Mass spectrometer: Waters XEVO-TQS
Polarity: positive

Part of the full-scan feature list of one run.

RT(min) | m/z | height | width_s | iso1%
2.96 | 256.609 | 2.2e6 | 7 | -
2.96 | 140.055 | 2.1e6 | 12 | -
2.96 | 177.370 | 1.7e6 | 6 | -
2.96 | 238.687 | 1.3e6 | 7 | -
2.97 | 159.705 | 2.3e6 | 17 | -
2.97 | 160.153 | 2.2e6 | 7 | -
2.97 | 161.497 | 1.9e6 | 11 | -
2.97 | 140.119 | 1.8e6 | 4 | -
2.97 | 141.847 | 1.3e6 | 8 | -
2.99 | 172.570 | 2.7e6 | 11 | -
2.99 | 226.590 | 2.5e6 | 40 | -
2.99 | 216.541 | 2.2e6 | 59 | -
3.01 | 142.871 | 3.1e6 | 39 | -
3.01 | 256.801 | 3.0e6 | 48 | -
3.01 | 149.592 | 2.6e6 | 15 | -
3.01 | 195.036 | 2.4e6 | 10 | -
3.02 | 149.336 | 2.1e6 | 11 | -
3.02 | 121.750 | 2.1e6 | 34 | -
3.02 | 128.278 | 1.7e6 | 4 | -
3.02 | 299.812 | 1.4e6 | 8 | -
3.04 | 122.006 | 3.7e6 | 50 | -
3.04 | 162.329 | 2.9e6 | 22 | -
3.04 | 121.046 | 2.8e6 | 6 | -
3.04 | 120.982 | 2.8e6 | 64 | -
3.04 | 139.543 | 2.5e6 | 8 | -
3.06 | 159.961 | 2.6e6 | 20 | -
3.06 | 143.063 | 2.3e6 | 30 | -
3.06 | 162.073 | 2.2e6 | 7 | -
3.06 | 163.993 | 1.9e6 | 11 | -
3.07 | 202.972 | 3.4e6 | 55 | -
3.07 | 129.942 | 3.4e6 | 36 | -
3.07 | 344.104 | 2.8e6 | 28 | -
3.07 | 344.040 | 2.2e6 | 28 | -
3.07 | 142.807 | 2.2e6 | 27 | -
3.07 | 177.818 | 1.9e6 | 17 | -
3.07 | 159.769 | 1.9e6 | 11 | -
3.07 | 128.790 | 1.9e6 | 8 | -
3.07 | 189.851 | 1.7e6 | 11 | -
3.09 | 216.669 | 3.2e6 | 96 | -
3.09 | 138.647 | 2.7e6 | 41 | -
3.09 | 256.929 | 2.2e6 | 33 | -
3.09 | 121.238 | 1.7e6 | 10 | -
3.09 | 194.588 | 1.4e6 | 8 | -
3.11 | 110.677 | 2.5e6 | 12 | -
3.11 | 161.561 | 2.3e6 | 8 | -
3.11 | 120.854 | 2.1e6 | 13 | -
3.11 | 149.464 | 1.9e6 | 9 | -
3.11 | 175.514 | 1.7e6 | 9 | -
3.11 | 184.155 | 1.6e6 | 13 | -
3.12 | 191.323 | 3.0e6 | 17 | -
3.12 | 194.972 | 2.8e6 | 18 | -
3.12 | 111.125 | 2.6e6 | 11 | -
3.12 | 122.198 | 2.6e6 | 7 | -
3.12 | 139.159 | 2.6e6 | 46 | -
3.12 | 227.358 | 2.5e6 | 71 | -
3.12 | 256.865 | 2.5e6 | 50 | -
3.12 | 61.329 | 2.5e6 | 31 | -
3.12 | 183.771 | 2.4e6 | 10 | -
3.12 | 124.822 | 2.3e6 | 9 | -
3.14 | 138.775 | 2.9e6 | 46 | -
3.14 | 122.134 | 2.7e6 | 35 | -
3.14 | 191.771 | 2.6e6 | 26 | -
3.14 | 177.882 | 2.4e6 | 10 | -
3.14 | 139.223 | 2.3e6 | 20 | -
3.14 | 125.142 | 2.3e6 | 8 | -
3.14 | 124.694 | 1.8e6 | 6 | -
3.14 | 129.750 | 1.7e6 | 7 | -
3.14 | 139.479 | 1.6e6 | 9 | -
3.16 | 173.786 | 3.5e6 | 27 | -
3.16 | 121.814 | 2.8e6 | 28 | -
3.16 | 119.446 | 2.8e6 | 28 | -
3.16 | 128.278 | 2.5e6 | 15 | -
3.16 | 128.150 | 2.5e6 | 19 | -
3.16 | 181.146 | 2.2e6 | 55 | -
3.16 | 216.605 | 2.1e6 | 10 | -
3.16 | 227.422 | 2.0e6 | 12 | -
3.16 | 189.723 | 1.9e6 | 5 | -
3.16 | 133.271 | 1.8e6 | 20 | -
3.16 | 110.613 | 1.6e6 | 11 | -
3.16 | 177.498 | 1.5e6 | 11 | -
3.17 | 110.741 | 2.9e6 | 22 | -
3.17 | 176.154 | 2.8e6 | 49 | -
3.17 | 135.191 | 2.5e6 | 15 | -
3.17 | 129.814 | 2.2e6 | 28 | -
3.17 | 191.387 | 2.1e6 | 20 | -
3.17 | 121.622 | 2.0e6 | 13 | -
3.17 | 129.046 | 1.4e6 | 8 | -
3.19 | 202.588 | 2.3e6 | 44 | -
3.19 | 110.869 | 2.2e6 | 12 | -
3.19 | 120.534 | 2.0e6 | 12 | -
3.19 | 159.385 | 1.8e6 | 10 | -
3.19 | 177.690 | 1.8e6 | 8 | -
3.21 | 138.583 | 3.1e6 | 16 | -
3.21 | 192.091 | 3.1e6 | 77 | -
3.21 | 388.331 | 2.9e6 | 39 | -
3.21 | 127.638 | 2.9e6 | 72 | -
3.21 | 139.927 | 2.3e6 | 25 | -
3.21 | 343.911 | 2.0e6 | 29 | -
3.21 | 139.735 | 2.0e6 | 17 | -
3.21 | 343.719 | 1.7e6 | 9 | -
